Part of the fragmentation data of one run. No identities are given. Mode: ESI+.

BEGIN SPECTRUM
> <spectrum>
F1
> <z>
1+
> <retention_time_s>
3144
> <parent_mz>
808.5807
[184.0432,100]
[624.5573,4]
[748.5402,29]
[749.5626,13]
END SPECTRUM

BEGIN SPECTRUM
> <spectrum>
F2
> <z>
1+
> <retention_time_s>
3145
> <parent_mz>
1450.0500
[308.1828,4]
[440.2707,8]
[453.2910,5]
[692.5924,100]
[703.9212,6]
[705.4458,22]
[716.5856,39]
[717.5146,9]
[718.6523,27]
[725.5273,7]
[726.8176,11]
[730.6748,13]
[731.7935,9]
[732.7587,11]
[733.6241,29]
[734.6940,8]
[741.5994,10]
[746.5159,5]
[747.6481,19]
[758.6433,67]
[759.6714,4]
[760.4380,13]
[761.2725,11]
[776.8611,11]
[777.6251,6]
[780.5104,4]
[813.4465,10]
[829.8682,12]
[848.3859,11]
[918.0171,10]
[930.8116,19]
[942.7885,13]
[974.6245,12]
[1195.2122,4]
[1391.3138,34]
[1392.0443,21]
END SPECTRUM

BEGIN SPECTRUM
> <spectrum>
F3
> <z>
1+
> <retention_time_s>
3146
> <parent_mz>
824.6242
[183.9561,43]
[184.8881,7]
[261.9715,7]
[570.3865,4]
[575.5724,3]
[625.6553,4]
[639.5591,17]
[641.6339,5]
[683.6095,12]
[701.5757,3]
[725.6726,5]
[742.6504,4]
[743.7881,3]
[763.8129,5]
[764.6687,9]
[765.5725,37]
[766.6229,100]
[781.5383,7]
[792.4817,7]
[806.1064,7]
[806.7164,26]
[807.7444,8]
END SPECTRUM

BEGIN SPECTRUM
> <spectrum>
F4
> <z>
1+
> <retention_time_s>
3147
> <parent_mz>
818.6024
[183.9377,100]
[184.7832,4]
[633.6064,9]
[635.5132,4]
[677.5769,31]
[759.5072,19]
END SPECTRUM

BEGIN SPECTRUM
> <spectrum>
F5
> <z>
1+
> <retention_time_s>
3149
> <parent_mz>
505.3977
[153.1747,10]
[221.2122,18]
[222.2023,5]
[223.1146,17]
[225.2797,7]
[231.2115,5]
[233.2086,8]
[270.2985,6]
[281.0854,60]
[282.2833,55]
[283.0396,60]
[283.8488,9]
[291.1029,12]
[341.1793,6]
[343.0880,9]
[350.3220,6]
[351.3624,6]
[362.3822,9]
[368.4308,10]
[376.3439,6]
[417.2272,21]
[424.2877,5]
[431.2490,8]
[441.2894,5]
[442.3702,13]
[445.4533,22]
[447.3959,15]
[448.5157,5]
[450.5508,8]
[460.3751,47]
[474.3452,5]
[475.4964,7]
[487.3361,100]
[488.4071,27]
[489.2607,13]
[496.8667,7]
END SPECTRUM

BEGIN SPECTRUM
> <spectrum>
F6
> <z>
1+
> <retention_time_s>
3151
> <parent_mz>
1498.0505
[731.6147,5]
[732.6293,99]
[746.6224,15]
[766.6276,100]
[767.6989,6]
[780.6318,16]
[792.6305,7]
[915.7474,6]
[949.7384,9]
[950.7944,4]
END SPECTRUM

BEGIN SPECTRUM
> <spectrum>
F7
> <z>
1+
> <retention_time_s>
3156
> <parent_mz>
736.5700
[184.0725,100]
[185.0762,25]
[186.0769,10]
END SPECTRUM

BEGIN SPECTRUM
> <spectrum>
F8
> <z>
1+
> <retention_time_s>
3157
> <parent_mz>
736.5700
[183.9913,100]
[184.9820,27]
[185.9950,13]
END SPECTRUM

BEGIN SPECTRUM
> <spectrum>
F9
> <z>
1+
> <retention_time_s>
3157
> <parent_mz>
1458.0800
[690.6069,3]
[692.5924,100]
[706.7411,10]
[735.5402,4]
[736.5675,8]
[737.7853,6]
[742.5748,11]
[766.7228,47]
[767.7140,13]
[780.7048,15]
[782.9278,3]
[949.8057,5]
[1097.7104,4]
[1399.1469,7]
[1408.9192,5]
[1440.0409,4]
END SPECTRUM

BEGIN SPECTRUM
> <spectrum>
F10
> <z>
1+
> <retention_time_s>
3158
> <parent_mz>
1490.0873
[573.6262,5]
[697.5882,12]
[706.6168,32]
[720.7227,8]
[731.8147,21]
[732.6853,82]
[746.6418,11]
[748.6703,7]
[756.7191,27]
[758.5833,100]
[759.6512,26]
[768.8009,4]
[772.6479,14]
[784.7230,55]
[798.7314,8]
[915.7379,4]
[941.7473,41]
[942.8140,39]
[944.3540,3]
[1431.2371,7]
END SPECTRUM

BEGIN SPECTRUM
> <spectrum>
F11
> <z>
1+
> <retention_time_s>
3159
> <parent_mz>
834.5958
[184.0041,100]
[649.5509,18]
[650.5939,10]
[651.6168,3]
[773.5732,9]
[774.5582,72]
[775.5651,30]
[816.6210,6]
END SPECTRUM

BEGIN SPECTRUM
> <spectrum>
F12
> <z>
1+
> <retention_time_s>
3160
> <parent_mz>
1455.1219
[718.7522,16]
[719.6130,13]
[720.5933,96]
[721.6145,85]
[732.7852,3]
[733.7891,3]
[734.6188,97]
[735.6323,100]
[736.6508,14]
[737.6735,5]
[747.8369,3]
[748.6531,12]
[749.6967,22]
[903.8899,6]
[904.7770,10]
[917.7683,4]
[918.7042,5]
[919.6946,4]
[1396.2108,10]
END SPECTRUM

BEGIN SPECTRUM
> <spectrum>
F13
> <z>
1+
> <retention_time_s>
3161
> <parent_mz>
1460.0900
[648.4585,17]
[655.4381,6]
[692.6091,100]
[694.6443,25]
[706.7534,26]
[717.8282,11]
[718.5845,78]
[725.5682,7]
[731.6974,7]
[732.7754,25]
[738.5280,4]
[742.7211,52]
[743.6952,13]
[744.7667,23]
[757.3842,13]
[766.8333,9]
[767.9150,25]
[768.7535,73]
[769.6887,15]
[770.6271,9]
[781.5781,9]
[796.8212,10]
[804.6146,6]
[859.6312,7]
[909.5438,15]
[1001.7401,10]
[1395.5884,4]
[1400.9941,7]
[1442.0925,10]
END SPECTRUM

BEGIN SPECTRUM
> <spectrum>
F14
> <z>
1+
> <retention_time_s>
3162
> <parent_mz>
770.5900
[184.0405,100]
[184.9830,28]
[186.0117,9]
[629.4941,7]
[647.6028,4]
[710.5731,4]
[711.5626,10]
[727.5260,29]
END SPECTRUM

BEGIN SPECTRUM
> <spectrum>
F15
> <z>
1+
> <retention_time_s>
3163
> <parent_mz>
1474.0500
[502.4479,8]
[681.5417,9]
[691.1730,19]
[692.6068,21]
[706.5962,44]
[716.6749,70]
[730.6244,15]
[731.7374,17]
[732.6656,93]
[734.7134,20]
[735.6393,21]
[736.6958,37]
[737.8051,55]
[738.7501,72]
[739.9406,65]
[740.6809,27]
[742.6849,100]
[743.6372,46]
[750.5966,12]
[751.6239,25]
[756.6173,35]
[757.3804,12]
[758.6613,58]
[767.6404,15]
[768.6897,66]
[770.7094,12]
[772.6089,14]
[781.6542,9]
[784.9077,9]
[914.8464,8]
[922.2185,15]
[925.7915,56]
[926.7598,46]
[1106.4839,12]
[1107.5006,15]
[1415.1168,24]
END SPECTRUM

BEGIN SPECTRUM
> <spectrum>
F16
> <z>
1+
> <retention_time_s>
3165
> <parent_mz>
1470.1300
[734.6440,63]
[735.6421,100]
[736.6243,55]
[748.6436,9]
[749.6580,15]
[750.6678,10]
[917.7740,3]
[918.7228,6]
[919.7815,4]
[1411.1591,6]
END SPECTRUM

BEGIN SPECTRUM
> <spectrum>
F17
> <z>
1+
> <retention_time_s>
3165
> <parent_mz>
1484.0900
[692.6498,12]
[707.5405,8]
[716.5980,41]
[717.7361,15]
[718.5667,70]
[719.3381,27]
[732.7261,10]
[734.7310,75]
[735.6992,41]
[736.5796,19]
[737.6926,27]
[738.7738,8]
[742.8315,8]
[747.5947,20]
[748.6263,53]
[749.8174,46]
[750.6781,100]
[753.6375,35]
[762.6425,11]
[763.7335,12]
[764.9368,7]
[766.7195,72]
[767.6375,18]
[768.6508,77]
[782.6117,5]
[792.6577,13]
[819.6877,7]
[851.6437,13]
[899.7489,10]
[917.6641,8]
[931.7678,7]
[932.6484,12]
[933.9126,7]
[951.8093,18]
[1118.9388,8]
[1425.1676,9]
END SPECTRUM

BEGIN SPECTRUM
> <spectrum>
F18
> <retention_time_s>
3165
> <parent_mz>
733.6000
[184.0725,100]
[185.0761,16]
[186.0762,3]
END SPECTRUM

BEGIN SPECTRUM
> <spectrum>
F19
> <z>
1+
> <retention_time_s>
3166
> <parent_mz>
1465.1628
[731.6411,58]
[734.5905,74]
[735.3226,4]
[745.6227,4]
[748.6702,8]
[917.6787,100]
END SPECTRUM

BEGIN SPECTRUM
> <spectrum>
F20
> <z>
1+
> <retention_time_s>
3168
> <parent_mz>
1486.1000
[112.1191,4]
[155.0112,5]
[157.8917,5]
[184.0724,100]
[185.0758,6]
[289.0411,5]
[295.1458,5]
[301.9561,5]
[356.3226,4]
[558.0924,4]
[614.5441,5]
[738.9823,5]
[895.4947,5]
[943.8379,5]
[1008.5657,5]
[1158.4170,13]
[1166.5850,5]
[1185.0400,6]
[1297.1226,19]
[1399.9647,5]
[1440.9149,5]
END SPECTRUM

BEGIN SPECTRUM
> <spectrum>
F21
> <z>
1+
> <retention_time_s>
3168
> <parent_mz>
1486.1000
[478.4592,7]
[526.5003,7]
[625.5991,11]
[716.7152,9]
[718.6405,100]
[719.6122,25]
[720.8021,33]
[732.7382,23]
[734.7534,30]
[735.7338,11]
[749.8506,18]
[750.6722,46]
[751.5862,45]
[752.8609,23]
[753.7277,28]
[754.7093,15]
[755.6572,9]
[766.6284,12]
[767.7181,11]
[768.7495,94]
[769.7383,15]
[770.7314,12]
[780.8016,8]
[782.3080,10]
[783.8007,20]
[794.7991,12]
[901.7753,9]
[918.9987,6]
[919.9980,11]
[927.6826,7]
[951.8317,7]
[1119.3021,63]
[1120.5364,8]
[1212.8159,10]
[1303.0618,8]
[1427.2545,13]
END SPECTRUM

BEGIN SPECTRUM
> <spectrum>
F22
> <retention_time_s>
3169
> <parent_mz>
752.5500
[183.9866,3]
[361.4077,15]
[362.3041,23]
[363.3253,17]
[364.2911,73]
[365.2585,93]
[366.2470,58]
[387.2881,24]
[388.2904,48]
[389.3080,37]
[390.2993,61]
[391.2808,100]
[392.3041,59]
[478.3901,3]
[583.5613,6]
[611.5551,21]
[624.1115,10]
[734.6099,83]
END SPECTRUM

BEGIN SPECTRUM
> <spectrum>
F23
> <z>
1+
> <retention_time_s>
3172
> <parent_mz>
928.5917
[264.2481,12]
[299.9863,17]
[312.1831,13]
[330.3424,12]
[340.3475,20]
[462.3929,13]
[465.4727,22]
[507.4265,14]
[544.4537,25]
[547.4539,17]
[554.5529,18]
[572.0378,32]
[586.7800,14]
[604.7347,26]
[612.3258,14]
[628.4720,16]
[634.5415,11]
[636.4877,17]
[643.7733,18]
[660.8003,25]
[670.0630,20]
[672.5413,25]
[673.6926,18]
[717.7440,30]
[720.6165,13]
[734.8647,26]
[735.7643,27]
[746.6697,15]
[763.8683,13]
[787.7170,17]
[852.7159,25]
[866.5679,21]
[871.4783,13]
[910.1090,27]
[910.7778,100]
[911.7155,38]
END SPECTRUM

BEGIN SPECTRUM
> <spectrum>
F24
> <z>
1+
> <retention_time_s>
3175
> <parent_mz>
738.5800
[124.9994,3]
[184.0726,100]
[185.0763,44]
[186.0770,48]
[187.0805,12]
END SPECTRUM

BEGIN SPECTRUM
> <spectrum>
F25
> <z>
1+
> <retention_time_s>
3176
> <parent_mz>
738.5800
[184.0063,100]
[185.0136,55]
[186.0067,55]
[186.9988,15]
[679.5062,17]
END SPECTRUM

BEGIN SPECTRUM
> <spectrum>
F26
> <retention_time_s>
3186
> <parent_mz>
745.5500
[184.0559,100]
[185.0463,17]
[478.3519,16]
[562.5856,4]
[602.7476,6]
[603.7261,3]
[604.6707,13]
[686.5320,19]
[727.7831,5]
END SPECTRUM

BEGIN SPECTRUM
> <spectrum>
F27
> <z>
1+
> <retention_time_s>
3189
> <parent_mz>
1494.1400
[734.6353,96]
[735.6132,18]
[736.6233,9]
[748.7100,15]
[749.6440,3]
[757.6428,3]
[758.6663,15]
[759.6621,25]
[760.6115,100]
[761.2559,4]
[774.6292,16]
[917.6483,6]
[943.6965,7]
[1435.2722,7]
END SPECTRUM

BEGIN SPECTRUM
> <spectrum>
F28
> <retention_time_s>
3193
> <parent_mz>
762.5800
[184.0204,100]
[185.0592,28]
[186.0303,11]
[378.2771,36]
[385.3497,10]
[478.4102,14]
[719.6088,4]
[744.5979,9]
END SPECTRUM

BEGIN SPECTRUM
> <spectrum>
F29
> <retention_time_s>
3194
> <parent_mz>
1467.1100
[731.6759,8]
[732.6305,100]
[733.5851,94]
[734.6047,99]
[735.6229,94]
[736.6759,7]
[746.6399,13]
[747.6483,13]
[748.6090,20]
[749.6184,15]
[915.7719,4]
[916.6455,7]
[917.6458,10]
[918.6909,27]
[919.7322,16]
[1408.2102,15]
END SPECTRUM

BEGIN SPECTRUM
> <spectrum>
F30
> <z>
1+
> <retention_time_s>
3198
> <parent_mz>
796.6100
[183.9864,100]
[184.9729,20]
[186.0008,6]
[653.6030,4]
[654.5931,3]
[655.6144,17]
[737.5355,4]
[753.5164,9]
END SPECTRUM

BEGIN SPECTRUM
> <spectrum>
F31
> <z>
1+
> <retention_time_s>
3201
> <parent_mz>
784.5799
[184.0338,100]
[600.5160,3]
[724.5688,23]
[725.5728,12]
END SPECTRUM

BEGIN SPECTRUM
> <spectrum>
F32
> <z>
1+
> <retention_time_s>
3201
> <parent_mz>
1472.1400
[124.9994,5]
[184.0725,100]
[185.0762,22]
[186.0769,12]
END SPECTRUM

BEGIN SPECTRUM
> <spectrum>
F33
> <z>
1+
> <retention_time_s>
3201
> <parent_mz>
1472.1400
[734.6693,24]
[735.7021,73]
[736.6349,100]
[737.6586,75]
[738.6428,25]
[748.8041,3]
[749.6649,11]
[750.6376,16]
[751.6329,12]
[752.6942,3]
[919.7368,5]
[920.7360,6]
[921.7758,3]
[1413.1937,8]
END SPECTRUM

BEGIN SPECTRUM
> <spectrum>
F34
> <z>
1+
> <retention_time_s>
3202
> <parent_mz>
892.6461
[184.0181,7]
[292.1965,9]
[295.3466,6]
[307.9485,6]
[337.1273,6]
[456.3043,22]
[503.7566,5]
[564.4537,8]
[587.5792,7]
[608.1798,9]
[631.2304,8]
[632.7903,5]
[674.5987,31]
[705.8082,10]
[707.6628,100]
[709.4661,7]
[734.8773,8]
[735.6664,10]
[756.5868,29]
[761.7543,7]
[762.5496,7]
[778.6501,6]
[788.7178,6]
[804.6390,8]
[805.4470,12]
[810.7307,9]
[819.6794,5]
[829.6554,14]
[832.6837,21]
[833.7856,34]
[834.7822,86]
[836.8508,5]
[847.8582,11]
[856.6915,14]
[874.5956,43]
[875.5896,17]
END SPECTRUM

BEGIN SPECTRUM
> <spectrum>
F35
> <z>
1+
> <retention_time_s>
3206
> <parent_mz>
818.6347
[183.9856,29]
[478.4027,3]
[633.6169,25]
[677.5751,100]
[758.6035,12]
[759.5726,22]
[760.6147,63]
[800.6050,6]
END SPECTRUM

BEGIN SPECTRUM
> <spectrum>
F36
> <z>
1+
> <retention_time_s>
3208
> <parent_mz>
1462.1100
[573.6216,23]
[628.8204,8]
[666.3179,12]
[669.6327,33]
[703.5132,23]
[718.6719,39]
[719.6241,6]
[726.6471,5]
[727.7698,6]
[728.5667,88]
[731.8124,16]
[732.7371,22]
[742.7836,5]
[744.7360,28]
[745.6276,5]
[746.6527,20]
[756.5886,100]
[758.7897,18]
[760.6208,17]
[761.6481,25]
[834.9034,9]
[876.8214,9]
[884.7810,8]
[885.6548,50]
[887.2272,14]
[914.7527,7]
[1205.9874,17]
[1403.0546,35]
[1444.1237,19]
END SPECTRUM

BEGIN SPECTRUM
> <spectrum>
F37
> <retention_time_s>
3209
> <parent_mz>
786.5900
[184.0090,100]
[184.9872,25]
[186.0408,8]
[601.6992,4]
[725.5101,4]
[726.6119,20]
[727.5823,16]
[768.7698,3]
END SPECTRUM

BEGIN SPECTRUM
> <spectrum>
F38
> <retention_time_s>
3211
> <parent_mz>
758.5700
[184.0347,54]
[574.5378,12]
[575.5421,9]
[697.6752,10]
[698.5808,100]
[699.5289,74]
[700.2130,3]
END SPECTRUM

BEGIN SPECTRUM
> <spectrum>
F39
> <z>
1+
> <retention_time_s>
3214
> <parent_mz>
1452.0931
[692.6508,6]
[693.6400,8]
[717.4625,5]
[718.5757,100]
[719.5667,98]
[732.7434,11]
[733.8094,11]
[734.5822,51]
[735.6537,70]
[736.5614,4]
[737.7090,3]
[748.7563,17]
[749.7646,9]
[760.5646,9]
[761.6252,4]
[775.7067,4]
[917.9243,9]
[918.7325,6]
[1394.2242,9]
END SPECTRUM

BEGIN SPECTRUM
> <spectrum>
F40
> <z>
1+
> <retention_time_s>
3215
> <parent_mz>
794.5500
[183.9791,17]
[651.6183,6]
[652.6823,22]
[653.5925,100]
END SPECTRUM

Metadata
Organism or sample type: Mus musculus
Acquired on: LTQ Orbitrap Velos
Material: lung
Method: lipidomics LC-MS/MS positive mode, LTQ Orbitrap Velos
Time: 1 days
Dataset: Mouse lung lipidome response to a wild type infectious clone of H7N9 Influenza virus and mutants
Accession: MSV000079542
